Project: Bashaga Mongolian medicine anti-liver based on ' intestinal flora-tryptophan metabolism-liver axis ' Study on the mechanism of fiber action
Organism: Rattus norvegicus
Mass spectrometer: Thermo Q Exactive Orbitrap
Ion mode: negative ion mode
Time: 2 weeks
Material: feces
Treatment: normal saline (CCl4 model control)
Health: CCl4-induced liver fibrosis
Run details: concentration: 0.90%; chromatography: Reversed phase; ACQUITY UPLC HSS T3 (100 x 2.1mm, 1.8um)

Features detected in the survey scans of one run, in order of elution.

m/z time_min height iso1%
603.4625 12.68 2.1e4 -
100.9596 12.71 2.5e5 -
253.7935 12.71 2.2e5 22
200.8853 12.71 1.5e5 -
652.7461 12.71 1.3e5 18
115.9526 12.71 8.6e4 -
215.8454 12.71 6.3e4 -
126.9353 12.71 5.8e4 -
187.9086 12.71 2.1e4 -
283.7812 12.71 2.1e4 -
722.7734 12.71 2.0e4 -
567.7686 12.75 1.7e5 32
482.7910 12.75 1.7e5 30
523.2733 12.75 2.6e4 -
483.3149 12.79 4.7e5 25
235.8196 12.79 4.4e5 -
218.8243 12.79 2.4e5 -
232.8251 12.79 2.1e5 -
237.8167 12.79 1.5e5 -
552.8213 12.79 8.6e4 -
552.8978 12.79 7.9e4 -
220.8216 12.79 7.6e4 -
439.3792 12.79 7.4e4 -
202.8624 12.79 6.9e4 -
228.8533 12.79 6.2e4 -
144.9163 12.79 5.7e4 -
399.7014 12.79 5.3e4 -
219.8247 12.79 5.2e4 -
637.7984 12.79 5.0e4 -
822.6997 12.79 4.9e4 -
183.8552 12.79 4.8e4 -
329.8263 12.79 2.4e4 -
178.8432 12.82 1.6e5 -
180.8412 12.82 1.6e5 -
312.1720 12.82 5.6e4 -
493.7685 12.82 5.6e4 -
218.9007 12.82 3.9e4 -
495.2790 12.89 6.0e4 -
